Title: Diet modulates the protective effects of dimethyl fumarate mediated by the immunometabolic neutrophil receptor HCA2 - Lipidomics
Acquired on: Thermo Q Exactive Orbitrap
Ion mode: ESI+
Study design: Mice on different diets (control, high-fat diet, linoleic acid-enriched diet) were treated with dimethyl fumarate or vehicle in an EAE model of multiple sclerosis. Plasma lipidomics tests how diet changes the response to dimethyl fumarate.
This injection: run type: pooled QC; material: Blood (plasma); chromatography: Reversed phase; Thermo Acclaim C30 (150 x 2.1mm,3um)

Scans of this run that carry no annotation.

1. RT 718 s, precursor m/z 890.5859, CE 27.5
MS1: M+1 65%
86.0967 | 35
91.9491 | 44
91.9552 | 27
146.9821 | 100
147.0171 | 12
460.6735 | 13
617.5514 | 25
625.5167 | 27
639.5375 | 65
747.4300 | 14
763.5206 | 35
795.8422 | 16

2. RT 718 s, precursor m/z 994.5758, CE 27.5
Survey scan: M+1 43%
91.9539 | 75
140.0966 | 27
146.9824 | 54
219.8950 | 27
407.8806 | 28
651.5249 | 35
675.5341 | 100
686.9434 | 32
703.8495 | 29
730.5856 | 25
895.0408 | 34
989.0637 | 30

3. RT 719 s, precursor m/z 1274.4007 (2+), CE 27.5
193.3964 | 21
228.4065 | 25
231.8194 | 18
239.8426 | 21
263.2283 | 22
334.3674 | 26
467.5483 | 32
645.8563 | 28
651.5347 | 100
775.5314 | 84
823.8555 | 33
834.6033 | 67
1530.0599 | 36
2417.1365 | 39

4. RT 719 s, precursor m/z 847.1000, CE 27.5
82.9065 | 4
86.0967 | 49
91.9517 | 20
146.9822 | 98
184.0741 | 48
355.3217 | 9
364.2280 | 6
641.5504 | 9
663.4333 | 7
663.5361 | 100
664.5320 | 15
787.5222 | 12

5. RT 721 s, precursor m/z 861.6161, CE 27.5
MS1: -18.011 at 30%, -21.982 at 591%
69.0664 | 11
86.0970 | 44
91.9500 | 54
146.9822 | 100
184.0738 | 75
230.8116 | 14
375.7357 | 14
678.5514 | 81
706.2442 | 15
762.8499 | 17

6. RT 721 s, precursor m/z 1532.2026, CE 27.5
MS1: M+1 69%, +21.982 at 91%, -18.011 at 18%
146.9832 | 9
184.0737 | 100
194.7599 | 11
196.3291 | 10
309.7476 | 11
312.5891 | 10
329.4729 | 10
422.2415 | 11
560.5272 | 11
1191.9143 | 11

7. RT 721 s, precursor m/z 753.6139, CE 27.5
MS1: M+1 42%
91.9498 | 13
91.9554 | 7
161.1429 | 4
184.0738 | 100
396.7595 | 4

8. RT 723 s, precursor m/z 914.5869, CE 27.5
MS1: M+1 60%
86.0967 | 20
91.9524 | 37
146.9823 | 55
184.0745 | 13
432.2689 | 6
641.5557 | 8
663.4340 | 7
663.5358 | 100
732.9668 | 5
784.1580 | 5
787.5237 | 29
846.5981 | 16

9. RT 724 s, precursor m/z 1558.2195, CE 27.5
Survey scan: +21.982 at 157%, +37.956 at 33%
142.7098 | 6
143.1418 | 6
143.4515 | 6
146.9816 | 7
171.4264 | 7
182.6452 | 7
184.0739 | 100
185.0768 | 8
277.6880 | 10
359.1177 | 11
434.7148 | 10
451.2895 | 10
645.5457 | 10
942.6783 | 12

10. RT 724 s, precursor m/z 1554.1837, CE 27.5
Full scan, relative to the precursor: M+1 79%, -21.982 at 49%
146.9819 | 100
247.9133 | 39
338.3108 | 39
401.1951 | 53
457.3986 | 45
526.0007 | 59
563.5368 | 56
651.5359 | 86
683.5083 | 83
709.5173 | 62
834.6058 | 66
911.8088 | 61
1112.3307 | 53
1181.5491 | 57

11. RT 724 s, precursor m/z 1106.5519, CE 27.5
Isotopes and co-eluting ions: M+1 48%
86.0966 | 24
91.9522 | 65
146.9824 | 50
166.8361 | 13
315.8468 | 17
524.9892 | 16
651.5331 | 100
690.8580 | 17
775.5245 | 37
834.5914 | 50

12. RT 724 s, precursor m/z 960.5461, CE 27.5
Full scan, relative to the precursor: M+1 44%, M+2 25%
91.9493 | 100
146.9827 | 64
214.0505 | 22
305.9167 | 25
309.2784 | 41
314.9195 | 27
561.8683 | 23
622.3793 | 30
651.5347 | 61
775.5370 | 33
834.5933 | 31
957.2407 | 26

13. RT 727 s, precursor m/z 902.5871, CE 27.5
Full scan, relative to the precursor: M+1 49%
86.0967 | 33
91.9508 | 6
146.9823 | 73
341.3060 | 6
629.5521 | 17
651.5345 | 100
775.5280 | 37
834.6010 | 24

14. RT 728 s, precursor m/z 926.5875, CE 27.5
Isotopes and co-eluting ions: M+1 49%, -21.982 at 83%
75.0590 | 7
86.0971 | 28
91.9531 | 27
112.8413 | 7
146.9826 | 43
163.2111 | 7
372.1951 | 8
653.5577 | 8
675.5325 | 100
799.5354 | 43
858.5997 | 19

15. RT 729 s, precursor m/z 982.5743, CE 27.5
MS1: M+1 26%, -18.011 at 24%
86.0967 | 32
90.1153 | 18
91.9498 | 100
94.1082 | 22
100.1260 | 20
135.0770 | 21
146.9825 | 36
323.7339 | 21
409.4620 | 24
663.5310 | 71
755.7047 | 27
787.5295 | 24
897.6976 | 23

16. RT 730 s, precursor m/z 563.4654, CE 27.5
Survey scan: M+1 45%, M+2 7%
91.9516 | 8
290.8460 | 8
428.7659 | 9
563.4674 | 100

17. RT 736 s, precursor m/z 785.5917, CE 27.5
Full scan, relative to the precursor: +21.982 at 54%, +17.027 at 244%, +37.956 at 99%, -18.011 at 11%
86.0967 | 6
91.9524 | 13
146.9819 | 5
184.0740 | 100
185.0775 | 8

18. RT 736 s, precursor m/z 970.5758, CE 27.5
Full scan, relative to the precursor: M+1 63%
86.0969 | 31
91.9482 | 41
91.9544 | 56
146.9826 | 60
332.1038 | 17
372.3220 | 22
651.5367 | 100
775.5250 | 33
836.5825 | 21

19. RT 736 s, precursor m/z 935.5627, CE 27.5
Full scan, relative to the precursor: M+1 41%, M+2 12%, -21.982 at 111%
91.9511 | 44
185.8221 | 21
286.9902 | 100

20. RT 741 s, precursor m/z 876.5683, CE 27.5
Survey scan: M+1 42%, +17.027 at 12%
63.9402 | 13
86.0967 | 73
91.9475 | 30
91.9534 | 40
120.8321 | 15
146.9823 | 100
162.9562 | 27
184.0730 | 20
394.9545 | 18
447.1711 | 15
517.0057 | 19
603.5350 | 24
625.5193 | 92
749.5117 | 29

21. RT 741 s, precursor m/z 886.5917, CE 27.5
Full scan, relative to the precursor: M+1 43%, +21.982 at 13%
82.1037 | 15
86.0968 | 37
91.9519 | 70
146.9823 | 69
552.4379 | 18
635.5354 | 66
703.5569 | 24
759.5334 | 100
818.5911 | 20

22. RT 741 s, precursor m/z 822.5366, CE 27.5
86.0967 | 34
146.9823 | 99
184.0740 | 100
465.2410 | 5
617.5520 | 20
639.5342 | 54
763.5273 | 12

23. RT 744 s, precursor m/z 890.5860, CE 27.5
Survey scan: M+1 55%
71.0589 | 5
86.0968 | 38
91.9509 | 23
146.9821 | 100
184.0739 | 35
234.7869 | 4
465.2386 | 8
472.8899 | 5
553.3868 | 4
617.5544 | 25
639.5349 | 82
763.5273 | 39
822.6066 | 30
885.2180 | 5

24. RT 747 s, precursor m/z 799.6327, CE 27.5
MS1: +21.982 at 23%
86.0968 | 4
91.9527 | 8
184.0740 | 100
185.0776 | 22
186.0784 | 14

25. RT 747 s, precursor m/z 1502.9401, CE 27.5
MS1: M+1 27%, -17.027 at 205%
126.0558 | 28
138.0560 | 21
144.0667 | 16
159.3653 | 8
168.0671 | 8
186.0769 | 46
187.0806 | 10
204.0875 | 100
205.0918 | 25
264.2693 | 44
265.2740 | 31
266.2773 | 9
282.2815 | 9
290.0886 | 10

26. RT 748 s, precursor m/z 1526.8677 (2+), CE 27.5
242.9881 | 8
247.2547 | 7
250.9165 | 7
252.9005 | 8
323.6060 | 8
501.4424 | 8
770.7373 | 9
1197.7965 | 100
1305.7994 | 14
1508.8611 | 17
1526.8843 | 50
2054.1455 | 13
2498.9966 | 13
2593.6409 | 11

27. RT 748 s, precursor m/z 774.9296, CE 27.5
120.9664 | 7
164.0089 | 10
184.0741 | 100
185.0774 | 6
352.0637 | 8
633.5196 | 5

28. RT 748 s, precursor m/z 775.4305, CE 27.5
86.0969 | 4
91.9521 | 18
97.0656 | 4
120.9669 | 15
146.9830 | 16
164.0095 | 17
184.0740 | 100
185.0779 | 16
352.0639 | 24
651.5385 | 8

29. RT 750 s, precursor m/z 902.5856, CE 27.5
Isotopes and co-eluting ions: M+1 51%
86.0967 | 31
146.9823 | 53
341.3060 | 10
629.5528 | 11
651.5348 | 100
775.5276 | 32
834.6013 | 20

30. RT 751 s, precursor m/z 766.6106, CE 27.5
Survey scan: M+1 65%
86.0966 | 4
184.0740 | 100

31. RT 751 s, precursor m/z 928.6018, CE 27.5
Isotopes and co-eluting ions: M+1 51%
86.0968 | 27
91.9494 | 45
91.9557 | 11
146.9823 | 70
229.7587 | 8
450.5058 | 7
511.9117 | 7
655.5660 | 13
677.5496 | 100
801.5493 | 34
860.6080 | 17

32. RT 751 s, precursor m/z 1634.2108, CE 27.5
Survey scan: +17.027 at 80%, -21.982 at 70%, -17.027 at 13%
113.3812 | 11
146.9816 | 56
155.8208 | 13
167.5734 | 16
179.4493 | 13
241.4108 | 15
497.0840 | 19
639.5354 | 40
651.5317 | 100
763.5226 | 22
775.5246 | 40
822.6006 | 27
834.5959 | 27
935.2751 | 23

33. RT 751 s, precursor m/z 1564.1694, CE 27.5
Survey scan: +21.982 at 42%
178.1622 | 4
184.0739 | 100
241.0272 | 4
244.1743 | 4
306.4359 | 5
406.1366 | 5
453.7296 | 5
500.6005 | 6
648.5782 | 6
752.4683 | 8
1249.2133 | 7

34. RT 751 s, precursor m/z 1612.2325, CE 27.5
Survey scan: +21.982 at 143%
146.9815 | 7
184.0741 | 100
185.0767 | 7
236.8654 | 5
394.7998 | 7
651.5362 | 11
652.5350 | 9
924.1638 | 7

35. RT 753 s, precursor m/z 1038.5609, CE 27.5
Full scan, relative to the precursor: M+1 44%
86.0968 | 28
91.9498 | 33
104.0948 | 10
146.9824 | 26
280.7456 | 13
604.7743 | 13
651.5366 | 100
654.9720 | 12
775.5219 | 48
802.4754 | 16
834.6026 | 52

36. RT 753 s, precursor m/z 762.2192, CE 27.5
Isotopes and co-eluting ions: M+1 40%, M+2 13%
91.0576 | 9
91.9524 | 4
167.0560 | 13
184.0740 | 100
185.0777 | 5
239.0962 | 5
241.0924 | 5
299.0629 | 14
300.0628 | 9
301.0604 | 15
302.0608 | 5
359.0295 | 5
361.0277 | 11
363.0257 | 4

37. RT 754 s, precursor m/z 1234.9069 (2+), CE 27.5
292.3469 | 19
400.0923 | 23
639.5575 | 24
651.5303 | 100
763.5442 | 29
775.5284 | 36
834.6014 | 65
1115.0594 | 35
1312.2253 | 24
1917.7456 | 29
2190.2063 | 28
2405.7107 | 45

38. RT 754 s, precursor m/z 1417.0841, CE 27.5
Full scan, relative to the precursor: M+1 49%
146.9821 | 31
149.8529 | 16
651.5361 | 100
775.5237 | 36
817.0337 | 20
1349.2578 | 23

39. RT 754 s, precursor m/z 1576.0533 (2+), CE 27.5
224.5202 | 36
227.4507 | 43
658.7540 | 62
665.9528 | 53
775.5246 | 69
834.6063 | 75
1197.7959 | 100

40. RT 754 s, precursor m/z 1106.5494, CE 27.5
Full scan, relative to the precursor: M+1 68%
86.0965 | 29
91.9485 | 48
91.9548 | 37
146.9825 | 20
203.9984 | 14
528.1675 | 18
651.5354 | 100
775.5249 | 48
795.6802 | 18
834.5912 | 42
1036.1764 | 20

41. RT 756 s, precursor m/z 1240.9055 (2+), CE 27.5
247.7429 | 12
264.2412 | 12
303.9933 | 12
335.8672 | 18
629.5599 | 16
651.5361 | 100
652.5408 | 29
715.8956 | 18
775.5322 | 51
834.6041 | 64

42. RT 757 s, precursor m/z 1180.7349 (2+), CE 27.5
179.2834 | 31
277.8521 | 36
282.8997 | 42
284.2557 | 36
308.0599 | 40
397.2276 | 42
651.5353 | 100
773.0922 | 48
834.6116 | 70
1051.7573 | 47
1197.8132 | 66
1198.8082 | 68
1337.9867 | 47
1341.9561 | 56

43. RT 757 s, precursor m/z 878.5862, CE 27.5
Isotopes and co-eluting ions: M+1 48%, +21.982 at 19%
86.0967 | 44
91.9492 | 48
107.9604 | 20
117.9139 | 19
122.0558 | 19
146.9823 | 100
227.0547 | 21
244.0308 | 21
245.1183 | 18
628.5336 | 82
646.6666 | 20
669.1453 | 24
752.5206 | 33
828.6241 | 23

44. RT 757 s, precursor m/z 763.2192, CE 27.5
184.0741 | 100
185.0774 | 6

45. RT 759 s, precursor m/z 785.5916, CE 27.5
86.0967 | 5
146.9822 | 5
184.0741 | 100

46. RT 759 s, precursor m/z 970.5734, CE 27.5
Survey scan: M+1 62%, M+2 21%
86.0967 | 48
91.9472 | 31
91.9532 | 57
141.8823 | 17
146.9823 | 69
268.1757 | 18
651.5370 | 100
775.5183 | 23
834.5995 | 35

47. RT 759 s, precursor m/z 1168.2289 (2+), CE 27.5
160.1019 | 13
495.0515 | 18
651.5394 | 87
652.5371 | 24
775.5274 | 39
834.5907 | 28
884.3488 | 24
1171.7841 | 100
1172.7914 | 62
1500.8862 | 27
1596.3827 | 31

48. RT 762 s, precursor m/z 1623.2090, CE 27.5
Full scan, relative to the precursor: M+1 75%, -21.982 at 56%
126.9045 | 24
146.9819 | 80
156.3150 | 29
167.4305 | 36
277.7340 | 39
376.9552 | 39
556.0117 | 48
651.5379 | 100
964.0252 | 51
1016.5679 | 61

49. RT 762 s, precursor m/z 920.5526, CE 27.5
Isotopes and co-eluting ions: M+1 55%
86.0968 | 37
91.9480 | 24
91.9541 | 53
146.9821 | 100
176.2192 | 18
244.2037 | 15
501.6786 | 17
508.5057 | 22
529.6659 | 17
579.5405 | 28
601.5175 | 51
651.5281 | 19
725.5087 | 39
804.8499 | 18

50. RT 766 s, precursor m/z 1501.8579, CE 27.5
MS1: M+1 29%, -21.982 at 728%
108.3048 | 24
146.9819 | 20
204.0874 | 19
209.1095 | 18
213.5733 | 18
311.7565 | 22
415.9597 | 20
857.5776 | 22
1171.7686 | 33
1172.7871 | 100

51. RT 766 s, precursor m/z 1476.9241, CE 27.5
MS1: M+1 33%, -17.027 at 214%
126.0555 | 27
141.1617 | 14
186.0768 | 52
204.0867 | 100
205.0899 | 28
264.2695 | 41
265.2725 | 19
505.2800 | 18
1320.1095 | 18

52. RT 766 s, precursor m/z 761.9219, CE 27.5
86.0968 | 4
184.0741 | 100
185.0775 | 11

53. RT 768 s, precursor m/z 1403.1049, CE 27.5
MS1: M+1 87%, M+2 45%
141.0706 | 5
146.9823 | 100
579.5323 | 9
601.5193 | 11
605.5517 | 35
627.5339 | 85
725.5099 | 11
751.5294 | 40
810.5964 | 36

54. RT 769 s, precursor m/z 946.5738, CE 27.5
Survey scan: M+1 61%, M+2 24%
86.0968 | 30
91.9510 | 61
146.9821 | 100
155.8007 | 7
476.4885 | 8
605.5500 | 26
613.1526 | 8
627.5330 | 74
749.6221 | 9
751.5350 | 47
810.6079 | 45

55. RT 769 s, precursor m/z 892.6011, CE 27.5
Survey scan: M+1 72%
86.0968 | 24
91.9480 | 38
91.9545 | 52
146.9823 | 100
184.0742 | 25
379.3628 | 13
514.3177 | 12
605.5435 | 20
627.5352 | 77
751.5225 | 31
762.7980 | 14
798.7015 | 15
810.5951 | 35
834.9781 | 14

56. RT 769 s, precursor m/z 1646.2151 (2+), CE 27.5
243.0921 | 12
248.2689 | 11
263.8968 | 12
275.9763 | 11
340.4918 | 12
402.6876 | 13
532.4410 | 13
627.5356 | 56
628.5328 | 26
751.5286 | 70
752.5331 | 45
810.6046 | 100
811.6031 | 36
1627.3226 | 20

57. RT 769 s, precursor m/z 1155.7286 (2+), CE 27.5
184.0734 | 100
212.9800 | 20
627.5369 | 54
810.5990 | 45
903.3043 | 34
1171.7704 | 48

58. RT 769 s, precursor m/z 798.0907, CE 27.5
86.0968 | 5
91.9488 | 7
184.0740 | 100
185.0779 | 10

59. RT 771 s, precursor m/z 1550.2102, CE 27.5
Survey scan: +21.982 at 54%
184.0740 | 100
185.0780 | 6

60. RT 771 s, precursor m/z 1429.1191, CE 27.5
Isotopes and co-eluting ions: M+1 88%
146.9823 | 100
467.2608 | 5
605.5513 | 39
627.5350 | 87
751.5262 | 55
810.6008 | 38

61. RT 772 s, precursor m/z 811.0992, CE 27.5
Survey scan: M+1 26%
86.0967 | 31
146.9823 | 100
184.0739 | 22
605.5535 | 18
627.5348 | 40
751.5270 | 9

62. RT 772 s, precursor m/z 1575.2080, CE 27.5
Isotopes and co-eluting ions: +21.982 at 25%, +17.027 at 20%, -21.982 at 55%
184.0739 | 100

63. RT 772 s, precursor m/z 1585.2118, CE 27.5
146.9821 | 40
184.0738 | 100
605.5502 | 10
627.5301 | 35
628.5342 | 15
725.5186 | 9
751.5322 | 30
752.5297 | 9
810.6082 | 13
811.6066 | 10
977.1587 | 9
1074.7744 | 9
1353.2048 | 10
1513.5049 | 11

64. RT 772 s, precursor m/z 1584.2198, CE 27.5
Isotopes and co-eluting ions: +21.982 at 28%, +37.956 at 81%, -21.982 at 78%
146.9816 | 31
184.0740 | 100
198.0890 | 7
228.2822 | 7
271.6421 | 8
380.0984 | 7
571.2178 | 9
627.5370 | 23
628.5390 | 14
662.1183 | 11
702.4822 | 9
751.5398 | 12
810.6033 | 18
832.6979 | 11

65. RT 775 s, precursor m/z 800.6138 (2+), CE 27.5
184.0740 | 100

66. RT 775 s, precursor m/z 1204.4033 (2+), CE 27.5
467.2561 | 4
605.5526 | 33
606.5556 | 10
627.5342 | 100
628.5377 | 26
751.5272 | 73
752.5313 | 24
810.6008 | 94
811.6039 | 34

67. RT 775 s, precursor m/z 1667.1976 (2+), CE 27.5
605.5516 | 16
606.5573 | 7
627.5344 | 58
628.5384 | 23
751.5287 | 53
752.5329 | 28
810.6012 | 100
811.6042 | 52
1598.2012 | 4
1599.2437 | 8

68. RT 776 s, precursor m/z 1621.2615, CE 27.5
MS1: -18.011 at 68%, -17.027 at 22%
146.9823 | 23
198.0899 | 4
605.5550 | 8
627.5333 | 32
650.5867 | 100
751.5265 | 22
774.5802 | 55
810.5960 | 22
833.6525 | 26

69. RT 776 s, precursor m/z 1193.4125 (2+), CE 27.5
184.0739 | 100
204.0873 | 9
605.5559 | 11
627.5337 | 34
628.5372 | 8
648.6332 | 15
751.5328 | 23
752.5300 | 6
788.6189 | 14
810.6066 | 27
811.6086 | 9

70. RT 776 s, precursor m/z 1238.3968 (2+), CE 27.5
605.5520 | 26
606.5587 | 5
627.5340 | 75
628.5375 | 15
751.5276 | 56
752.5298 | 19
810.6002 | 100
811.6035 | 32

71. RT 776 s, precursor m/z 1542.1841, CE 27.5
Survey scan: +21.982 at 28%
184.0740 | 100

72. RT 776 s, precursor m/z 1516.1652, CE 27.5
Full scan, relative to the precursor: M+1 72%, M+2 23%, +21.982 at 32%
121.4901 | 5
125.0005 | 5
173.3585 | 5
184.0739 | 100
232.2838 | 6
235.9722 | 5
241.3293 | 5
615.5169 | 6
627.5366 | 9
750.6857 | 6

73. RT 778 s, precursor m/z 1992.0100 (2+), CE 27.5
605.5507 | 16
606.5543 | 5
627.5344 | 63
628.5375 | 17
751.5275 | 57
752.5298 | 17
810.6008 | 100
811.6042 | 29
812.6074 | 4
1598.2112 | 7
1599.2073 | 5

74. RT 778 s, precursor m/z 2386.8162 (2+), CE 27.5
605.5499 | 10
627.5349 | 49
628.5402 | 10
751.5280 | 56
752.5283 | 10
810.6003 | 100
811.6074 | 23
1598.2069 | 8
1599.2240 | 6

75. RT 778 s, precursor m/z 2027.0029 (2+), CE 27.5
605.5522 | 12
627.5345 | 48
628.5358 | 13
751.5273 | 50
752.5300 | 15
810.6014 | 100
811.6049 | 31
1598.2125 | 10
1599.2061 | 7

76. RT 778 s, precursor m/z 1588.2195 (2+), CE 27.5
504.3482 | 19
506.3623 | 11
605.5491 | 23
606.5574 | 9
627.5366 | 72
628.5382 | 23
751.5289 | 53
752.5330 | 26
788.6155 | 39
789.6218 | 15
810.5995 | 100
811.6059 | 52
1219.4077 | 8
1588.2031 | 12

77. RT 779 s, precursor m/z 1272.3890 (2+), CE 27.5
605.5518 | 15
606.5550 | 8
627.5330 | 65
628.5402 | 12
751.5286 | 58
752.5334 | 16
810.6015 | 100
811.6025 | 30
1027.8234 | 5
1544.0328 | 5
1823.6741 | 4

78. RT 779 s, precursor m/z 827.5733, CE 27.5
86.0967 | 9
162.9563 | 12
184.0740 | 100
185.0775 | 13

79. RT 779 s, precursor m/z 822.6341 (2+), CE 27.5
146.9820 | 6
184.0739 | 100
617.5507 | 5
639.5318 | 15
822.6269 | 5
1556.4747 | 4

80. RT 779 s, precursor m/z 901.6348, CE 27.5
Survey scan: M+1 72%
86.0971 | 16
91.9507 | 31
146.9831 | 13
178.0253 | 4
184.0739 | 5
347.1203 | 5
650.5871 | 100
774.5838 | 48
833.6473 | 7

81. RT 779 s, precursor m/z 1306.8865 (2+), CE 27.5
585.3709 | 6
605.5504 | 25
627.5334 | 59
628.5396 | 14
657.8800 | 8
751.5310 | 61
752.5358 | 17
810.6019 | 100
811.6021 | 32
821.0336 | 7
971.5085 | 7
1598.2356 | 9
1599.2244 | 8
2381.2629 | 8

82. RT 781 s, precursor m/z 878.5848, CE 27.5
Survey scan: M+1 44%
86.0967 | 31
91.9518 | 8
146.9823 | 100
605.5526 | 28
627.5347 | 69
751.5276 | 37
810.6013 | 28

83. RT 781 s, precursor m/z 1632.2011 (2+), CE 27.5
605.5487 | 16
627.5356 | 63
628.5391 | 13
751.5289 | 63
752.5250 | 13
810.6000 | 100
811.6055 | 25
852.6612 | 4
1598.2194 | 8
3222.4080 | 4

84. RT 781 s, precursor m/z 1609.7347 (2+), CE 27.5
605.5508 | 19
627.5355 | 61
628.5377 | 23
650.5875 | 48
651.5998 | 19
751.5261 | 59
752.5314 | 18
774.5814 | 51
775.5858 | 21
810.6001 | 100
811.6006 | 40
833.6496 | 32
834.6590 | 12
1300.7086 | 5

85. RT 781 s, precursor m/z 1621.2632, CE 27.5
146.9823 | 47
184.0742 | 14
605.5510 | 16
627.5334 | 38
628.5346 | 20
650.5871 | 100
651.5930 | 74
751.5276 | 25
774.5797 | 58
775.5851 | 43
810.5999 | 24
811.6056 | 16
833.6609 | 19
834.6565 | 13

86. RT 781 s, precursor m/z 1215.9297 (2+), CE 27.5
605.5515 | 15
606.5583 | 7
627.5342 | 65
628.5370 | 20
650.5874 | 100
651.5933 | 31
751.5262 | 61
752.5325 | 17
774.5794 | 71
775.5862 | 25
810.6016 | 75
811.6049 | 25
833.6516 | 37
834.6562 | 10

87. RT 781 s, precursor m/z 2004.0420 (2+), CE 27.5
509.8288 | 8
509.8976 | 7
561.6391 | 7
605.5544 | 11
627.5320 | 51
628.5405 | 10
650.5891 | 25
751.5270 | 55
752.5364 | 14
774.5770 | 29
810.6042 | 100
811.6094 | 28
833.6523 | 29
1545.6851 | 9

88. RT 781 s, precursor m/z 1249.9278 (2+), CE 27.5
605.5543 | 21
606.5561 | 9
627.5340 | 69
628.5394 | 14
650.5871 | 83
651.5929 | 21
751.5250 | 50
752.5334 | 15
774.5785 | 79
775.5803 | 21
810.5991 | 100
811.6015 | 33
833.6531 | 47
834.6611 | 10

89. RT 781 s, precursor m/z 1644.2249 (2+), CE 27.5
366.2634 | 7
605.5610 | 16
627.5372 | 47
628.5411 | 15
650.5876 | 55
751.5246 | 48
752.5323 | 11
774.5798 | 54
775.5869 | 12
810.6016 | 100
811.6053 | 23
833.6507 | 34
834.6575 | 7
1796.5381 | 7

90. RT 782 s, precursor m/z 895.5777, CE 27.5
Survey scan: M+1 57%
63.9300 | 5
86.0967 | 41
91.9525 | 73
146.9821 | 100
507.6695 | 9
507.7354 | 11
603.9235 | 7
605.5526 | 27
627.5338 | 86
726.8545 | 8
751.5286 | 44
772.4700 | 8
810.6081 | 43
865.4395 | 10

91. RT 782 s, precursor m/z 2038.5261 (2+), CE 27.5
479.6805 | 8
572.6932 | 8
605.5546 | 21
627.5362 | 58
650.5858 | 28
699.6462 | 9
751.5248 | 43
752.5372 | 15
774.5836 | 26
810.5989 | 100
811.6071 | 40
833.6506 | 19
2245.5791 | 13
